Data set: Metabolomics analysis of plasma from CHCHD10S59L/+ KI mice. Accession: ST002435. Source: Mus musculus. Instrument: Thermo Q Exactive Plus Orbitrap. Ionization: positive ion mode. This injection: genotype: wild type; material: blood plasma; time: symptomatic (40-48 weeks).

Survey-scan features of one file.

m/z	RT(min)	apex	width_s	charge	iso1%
660.389	8.66	6.2e5	4	1	34
636.425	8.66	5.3e5	5	-	-
758.572	8.66	2.5e5	2	1	31
731.608	8.66	3.8e5	4	1	40
718.432	8.68	6.3e5	8	-	-
84.082	8.69	7.8e5	4	-	-
729.593	8.69	6.3e5	4	1	49
719.435	8.70	2.6e5	7	-	-
358.209	8.70	2.4e5	5	-	-
624.389	8.70	6.3e5	4	1	35
548.336	8.72	2.8e5	3	1	21
86.061	8.72	5.9e5	19	-	-
525.191	8.72	5.9e5	6	1	29
680.451	8.72	4.1e5	13	-	-
678.436	8.73	1.1e6	9	1	36
650.441	8.73	7.5e5	5	1	37
648.425	8.74	6.0e5	8	-	-
61.041	8.74	4.7e5	8	-	-
708.446	8.74	2.3e5	4	1	39
632.394	8.75	6.7e5	6	-	-
285.182	8.75	2.4e5	5	-	-
649.429	8.75	2.4e5	8	-	-
633.398	8.76	2.4e5	6	-	-
634.373	8.77	9.8e5	5	1	33
552.367	8.77	9.7e5	4	1	35
127.051	8.77	3.8e5	4	-	-
524.336	8.77	3.7e5	4	1	35
722.462	8.77	3.4e5	5	1	45
741.533	8.80	6.1e5	3	1	44
622.374	8.80	3.1e5	3	1	31
694.430	8.80	2.9e5	4	1	38
725.559	8.81	8.9e5	4	1	36
98.985	8.81	3.6e5	9	-	-
676.361	8.81	3.1e5	3	1	31
273.181	8.81	2.4e5	4	-	-
608.466	8.81	2.4e5	3	1	41
184.074	8.82	1.3e6	6	1	6
125.000	8.82	3.3e5	7	-	-
660.388	8.82	2.8e5	4	1	47
610.373	8.83	6.0e5	3	1	35
494.325	8.83	5.4e5	6	1	28
723.544	8.83	4.2e5	3	1	43
739.518	8.83	3.3e5	3	1	45
666.472	8.84	1.4e6	4	1	37
118.062	8.84	1.1e6	3	1	3
720.446	8.84	4.9e5	7	-	-
215.114	8.85	7.4e5	3	-	-
734.462	8.85	3.1e5	7	-	-
644.392	8.86	7.8e5	4	1	34
86.061	8.86	5.1e5	3	-	-
608.394	8.87	1.6e6	5	1	29
660.365	8.87	6.3e5	4	1	33
718.467	8.87	2.7e5	6	1	44
831.590	8.87	2.4e5	4	1	45
690.400	8.87	2.4e5	12	-	-
628.360	8.89	4.1e5	4	1	31
644.334	8.89	2.8e5	5	1	44
83.061	8.90	1.1e6	27	-	-
637.392	8.91	6.8e5	5	-	-
624.388	8.91	5.8e5	3	1	34
690.906	8.91	3.6e5	2	2	89
299.172	8.92	2.7e5	4	-	-
650.441	8.92	4.0e5	4	1	47
118.075	8.92	3.9e5	4	-	-
675.546	8.93	8.5e5	4	1	46
680.415	8.93	5.3e5	4	1	39
117.068	8.94	3.2e5	4	-	-
622.374	8.94	5.4e5	3	1	33
548.336	8.94	2.3e5	3	-	-
658.410	8.95	6.4e5	4	1	50
664.456	8.95	3.3e5	4	-	-
666.435	8.96	3.8e5	13	-	-
186.113	8.98	8.0e5	4	1	11
524.336	8.98	6.0e5	3	1	27
302.208	8.98	4.6e5	3	1	17
475.139	8.98	3.4e5	4	1	26
88.040	8.99	3.3e5	5	-	-
580.435	8.99	2.8e5	4	1	28
60.045	8.99	6.0e5	4	-	-
86.061	8.99	5.9e5	7	-	-
83.061	9.00	1.1e6	30	-	-
61.041	9.01	4.9e5	4	-	-
632.355	9.01	2.4e5	3	1	38
666.399	9.01	4.9e5	8	1	37
692.416	9.02	1.3e6	5	1	39
762.458	9.02	3.1e5	9	-	-
261.145	9.03	4.2e5	4	-	-
173.092	9.04	7.4e5	4	-	-
155.082	9.04	2.6e5	5	-	-
504.835	9.04	4.7e5	38	-	-
344.219	9.05	8.7e5	3	1	16
706.431	9.05	6.2e5	10	1	38
618.378	9.05	4.0e5	5	1	34
486.824	9.05	3.9e5	38	-	-
648.389	9.05	3.8e5	4	1	40
606.415	9.05	3.5e5	5	1	41
704.416	9.05	2.4e5	7	1	39
803.557	9.05	7.8e5	3	1	42
664.420	9.05	5.5e5	6	1	39
112.076	9.06	5.4e5	9	1	9
61.041	9.08	4.8e5	4	-	-
216.073	9.08	2.5e5	3	-	-
748.442	9.09	3.6e5	10	-	-
61.041	9.11	4.7e5	9	-	-
652.456	9.11	3.4e5	4	1	37
86.061	9.12	7.0e5	14	-	-
166.087	9.13	7.9e5	5	1	10
622.409	9.13	5.8e5	4	1	39
608.467	9.14	1.8e6	4	1	35
622.373	9.14	1.5e6	5	1	32
576.422	9.14	4.8e5	4	1	24
190.083	9.16	1.5e6	3	1	7
575.418	9.16	1.3e6	4	-	-
282.280	9.16	3.5e5	1	1	21
736.442	9.16	2.5e5	8	-	-
552.404	9.17	1.5e6	4	1	30
636.425	9.18	3.3e5	4	1	36
634.373	9.18	3.3e5	4	1	45
592.363	9.18	3.2e5	5	1	36
660.425	9.18	2.4e5	5	1	37
703.541	9.19	4.0e5	4	1	52
580.399	9.19	3.4e5	5	1	37
678.400	9.21	3.1e5	15	1	44
295.130	9.21	2.8e5	4	1	17
646.410	9.21	2.5e5	5	1	40
594.451	9.23	3.4e5	3	1	34
511.176	9.23	2.5e5	9	1	31
652.384	9.24	2.6e5	4	1	35
148.133	9.24	4.9e5	5	1	13
88.076	9.25	1.6e6	76	-	-
606.451	9.25	1.1e6	3	1	40
580.363	9.25	5.5e5	5	-	-
694.431	9.25	4.8e5	6	1	36
618.340	9.25	2.5e5	3	1	29
680.416	9.26	4.2e5	5	-	-
508.377	9.26	4.8e5	3	1	26
70.066	9.26	4.7e5	18	-	-
538.388	9.28	1.7e6	4	1	30
144.102	9.28	1.2e6	4	1	8
527.851	9.29	5.0e5	37	1	42
204.044	9.29	3.0e5	3	-	-
86.061	9.30	5.6e5	6	-	-
130.050	9.31	6.0e5	2	-	-
296.259	9.31	2.5e5	2	-	-
84.045	9.32	3.9e5	5	-	-
748.478	9.32	3.5e5	3	1	41
102.056	9.33	3.6e5	6	-	-
624.425	9.33	7.0e5	4	1	35
130.050	9.33	6.4e5	2	-	-
344.230	9.33	5.7e5	3	1	14
61.041	9.33	4.5e5	4	-	-
434.303	9.33	3.3e5	3	-	-
168.066	9.33	2.5e5	6	-	-
548.373	9.35	8.8e5	3	1	33
566.323	9.35	2.6e5	3	1	24
594.342	9.35	2.4e5	3	1	28
664.420	9.35	2.4e5	5	1	33
122.097	9.36	1.5e6	133	-	-
536.372	9.37	2.3e5	4	-	-
98.985	9.37	6.2e5	5	-	-
125.000	9.37	6.1e5	4	-	-
623.290	9.37	2.8e5	3	1	57
506.361	9.38	6.1e5	3	1	32
90.056	9.38	3.3e5	1	-	-
602.349	9.38	3.1e5	3	1	37
195.123	9.38	2.7e5	83	-	-
632.394	9.38	5.6e5	4	1	34
746.462	9.38	2.4e5	3	1	37
566.419	9.39	4.4e5	4	1	36
608.393	9.40	1.4e6	3	1	31
76.040	9.40	4.2e5	4	-	-
618.378	9.41	1.0e6	4	1	35
666.400	9.41	8.4e5	6	-	-
86.061	9.41	5.2e5	2	-	-
652.384	9.42	1.5e6	5	1	35
560.313	9.42	1.1e6	3	1	28
667.403	9.42	3.2e5	5	-	-
152.071	9.43	3.5e5	5	-	-
652.419	9.43	2.4e5	6	-	-
542.325	9.45	1.2e6	3	1	34
638.276	9.45	3.5e5	10	1	43
86.061	9.45	5.3e5	3	-	-
83.061	9.46	9.1e5	2	-	-
132.102	9.47	1.3e6	6	-	-
74.097	9.48	8.6e5	11	-	-
574.386	9.48	2.6e5	4	-	-
88.076	9.48	1.5e6	6	-	-
151.097	9.48	2.7e5	53	-	-
720.446	9.49	9.4e5	3	1	33
130.159	9.49	2.4e5	118	-	-
73.029	9.49	2.3e5	75	-	-
596.394	9.49	5.8e5	3	1	30
61.041	9.49	5.2e5	2	-	-
86.061	9.49	6.3e5	6	-	-
571.360	9.49	3.4e5	3	-	-
508.829	9.49	2.4e5	37	-	-
146.981	9.49	2.4e5	39	-	-
114.092	9.50	6.4e5	47	-	-
100.112	9.50	3.3e5	4	-	-
222.113	9.50	2.4e5	17	-	-
122.097	9.50	1.8e6	10	-	-
159.969	9.50	2.8e5	35	-	-
145.050	9.51	1.6e6	2	-	-
570.357	9.51	9.1e5	3	-	-
144.102	9.51	8.9e5	4	-	-
61.041	9.51	5.0e5	2	-	-
59.074	9.51	4.2e5	3	-	-
128.951	9.51	2.8e5	32	-	-
407.240	9.51	2.6e5	2	-	-
192.139	9.51	2.5e5	19	-	-
58.066	9.51	8.8e5	3	-	-
144.982	9.51	4.4e5	41	-	-
236.939	9.51	3.1e5	12	-	-
114.055	9.51	2.8e5	145	-	-
316.188	9.51	2.6e5	4	-	-
282.101	9.51	2.5e5	2	-	-
60.082	9.51	2.4e5	4	-	-
141.959	9.52	6.9e5	34	-	-
490.818	9.52	6.6e5	39	-	-
131.090	9.52	4.9e5	10	-	-
308.092	9.52	2.4e5	3	-	-
150.128	9.52	3.0e5	38	-	-
284.198	9.52	2.4e5	3	-	-
72.082	9.53	6.1e5	1	-	-
176.129	9.53	3.8e5	4	-	-
133.061	9.53	8.4e5	5	-	-
652.384	9.53	4.9e5	7	1	35
542.323	9.54	1.3e6	3	1	30
558.297	9.54	1.3e6	3	1	31
72.082	9.54	5.3e5	3	-	-
676.384	9.54	2.7e5	3	1	42
203.114	9.54	1.4e6	4	-	-
572.372	9.54	1.2e6	3	1	35
497.160	9.54	5.8e5	8	-	-
747.495	9.54	2.6e5	2	1	42
619.258	9.55	3.4e5	2	-	-
502.329	9.55	2.5e5	3	-	-
508.341	9.55	7.8e5	4	1	33
177.095	9.56	2.4e5	32	-	-
588.344	9.57	3.2e5	3	-	-
98.985	9.57	7.0e5	1	-	-
560.370	9.57	2.5e5	4	-	-
576.344	9.57	2.4e5	3	-	-
112.076	9.58	6.5e5	30	-	-
73.029	9.58	2.5e5	5	-	-
590.323	9.58	9.2e5	3	1	35
606.297	9.58	8.2e5	3	1	35
86.061	9.58	5.6e5	20	-	-
523.299	9.58	3.7e5	2	2	57
574.318	9.58	2.3e5	4	-	-
144.066	9.59	1.5e6	18	-	-
125.000	9.59	1.3e6	5	-	-
496.631	9.59	3.8e5	3	1	36
478.330	9.59	9.5e5	2	1	30
595.258	9.59	7.5e5	3	1	51
566.456	9.59	3.3e5	3	1	45
522.797	9.59	2.9e5	2	-	-
231.062	9.60	6.7e5	3	-	-
113.964	9.60	3.8e5	85	-	-
185.077	9.60	4.8e5	4	-	-
217.130	9.60	4.6e5	3	-	-
496.043	9.60	2.4e5	3	-	-
110.028	9.60	2.3e5	3	-	-
699.411	9.61	1.0e6	2	1	39
571.361	9.62	9.7e5	3	-	-
624.388	9.62	3.1e5	4	-	-
733.478	9.62	2.7e5	4	-	-
104.108	9.62	1.7e6	2	-	-
88.076	9.62	1.1e6	1	-	-
136.048	9.62	3.1e5	4	-	-
567.327	9.62	2.6e5	3	-	-
114.067	9.63	1.4e6	2	-	-
154.059	9.63	4.3e5	3	-	-
83.061	9.63	9.3e5	1	-	-
170.033	9.63	5.0e5	3	-	-
133.074	9.64	1.4e6	3	-	-
536.373	9.64	1.3e6	4	-	-
679.442	9.64	3.3e5	2	-	-
625.393	9.64	2.3e5	3	-	-
88.076	9.65	1.1e6	3	-	-
582.297	9.65	6.0e5	4	-	-
561.818	9.66	3.4e5	3	-	-
329.006	9.66	2.4e5	25	-	-
566.323	9.66	6.4e5	4	-	-
537.376	9.66	4.4e5	5	-	-
677.425	9.66	4.0e5	5	1	47
740.640	9.66	2.5e5	3	-	-
136.076	9.66	2.3e5	2	-	-
524.055	9.66	9.1e5	4	1	41
666.427	9.66	4.4e5	2	-	-
58.065	9.66	3.0e5	4	-	-
623.290	9.67	1.1e6	4	-	-
626.298	9.67	2.5e5	3	-	-
551.330	9.67	1.3e6	2	2	43
624.296	9.67	7.8e5	3	-	-
862.576	9.67	6.6e5	2	2	89
524.679	9.67	6.2e5	3	1	39
600.890	9.67	5.5e5	2	2	82
807.024	9.67	4.9e5	3	-	-
527.334	9.67	2.3e5	3	-	-
550.827	9.68	1.0e6	3	1	55
546.848	9.68	6.3e5	2	-	-
524.701	9.68	3.5e5	4	-	-
327.009	9.68	2.7e5	6	-	-
797.040	9.68	1.4e6	3	2	104
506.360	9.68	1.2e6	4	-	-
545.841	9.68	4.5e5	5	-	-
813.015	9.68	4.4e5	2	-	-
123.100	9.68	3.0e5	5	-	-
569.365	9.69	4.7e5	2	-	-
627.473	9.69	4.2e5	2	-	-
552.333	9.69	3.6e5	4	-	-
807.525	9.69	3.2e5	4	2	158
706.431	9.69	2.8e5	2	-	-
169.046	9.69	1.1e6	8	1	18
194.060	9.69	2.5e5	3	-	-
153.033	9.70	1.2e6	6	-	-
88.076	9.70	9.9e5	1	-	-
70.066	9.70	4.2e5	3	-	-
169.978	9.70	3.0e5	16	-	-
130.050	9.70	3.0e5	2	-	-
584.312	9.70	2.9e5	3	-	-
346.010	9.70	2.7e5	50	-	-
224.012	9.70	2.7e5	3	-	-
130.017	9.70	2.6e5	7	-	-
129.020	9.70	2.5e5	8	-	-
83.061	9.70	9.9e5	6	-	-
796.030	9.70	7.2e5	2	2	96
653.427	9.70	4.4e5	5	-	-
550.322	9.70	3.9e5	2	-	-
568.362	9.70	1.5e6	3	-	-
152.036	9.70	1.1e6	8	-	-
141.066	9.70	8.7e5	5	-	-
303.193	9.70	4.9e5	3	-	-
564.439	9.70	2.7e5	2	-	-
806.516	9.70	2.5e5	2	-	-
110.009	9.71	1.6e6	7	-	-
534.345	9.71	1.5e6	5	2	84
105.111	9.71	4.2e5	4	-	-
192.062	9.72	1.3e6	7	-	-
482.325	9.72	9.1e5	3	-	-
287.110	9.72	2.7e5	3	-	-
795.021	9.72	1.4e6	3	2	52
112.007	9.72	2.7e5	6	-	-
128.020	9.73	1.3e6	8	-	-
195.123	9.73	2.3e5	6	-	-
504.346	9.74	8.9e5	4	-	-
548.812	9.74	5.5e5	3	-	-
522.044	9.74	5.2e5	4	1	30
111.010	9.74	2.4e5	4	-	-
181.989	9.74	2.3e5	8	-	-
590.332	9.74	1.7e6	4	1	43
794.017	9.74	1.6e6	3	2	90
123.041	9.74	3.5e5	2	-	-
329.006	9.74	2.5e5	5	-	-
544.830	9.74	4.3e5	3	-	-
582.801	9.74	4.0e5	1	-	-
72.082	9.74	3.7e5	5	-	-
621.273	9.75	7.0e5	4	1	44
549.314	9.75	6.8e5	3	2	66
522.678	9.75	3.9e5	3	-	-
562.312	9.75	3.0e5	4	-	-
497.160	9.75	2.7e5	5	-	-
83.061	9.77	1.0e6	3	-	-
490.819	9.77	4.1e5	9	-	-
345.702	9.77	3.3e5	4	2	40
788.016	9.77	2.6e5	3	2	101
538.424	9.77	1.1e6	3	1	30
527.341	9.77	5.1e5	3	2	69
72.082	9.77	4.0e5	4	-	-
690.397	9.78	3.3e5	3	1	58
548.312	9.78	6.1e5	2	-	-
793.005	9.78	4.8e5	3	2	80
88.076	9.78	1.2e6	10	-	-
532.332	9.78	1.0e6	5	2	58
315.116	9.79	1.0e6	2	1	16
74.097	9.79	5.9e5	8	-	-
215.052	9.79	1.0e6	5	1	11
169.059	9.79	6.9e5	3	-	-
185.033	9.79	3.4e5	2	-	-
526.334	9.79	3.1e5	2	2	52
346.058	9.79	2.3e5	3	-	-
347.066	9.80	2.6e5	2	-	-
148.074	9.80	3.0e5	4	-	-
598.318	9.80	2.4e5	3	-	-
106.087	9.81	1.3e6	7	-	-
101.072	9.81	1.0e6	4	-	-
688.381	9.81	5.4e5	3	1	51
344.693	9.81	5.1e5	3	-	-
61.041	9.81	4.8e5	1	-	-
102.055	9.81	3.3e5	5	-	-
790.994	9.82	1.3e6	2	2	101
171.077	9.82	1.0e6	4	1	11
503.331	9.82	3.3e5	4	-	-
345.195	9.82	2.5e5	3	2	50
588.316	9.83	6.9e5	3	1	57
520.035	9.83	4.8e5	3	1	31
546.797	9.83	4.2e5	2	2	98
719.322	9.83	3.2e5	2	-	-
560.336	9.83	2.4e5	3	-	-
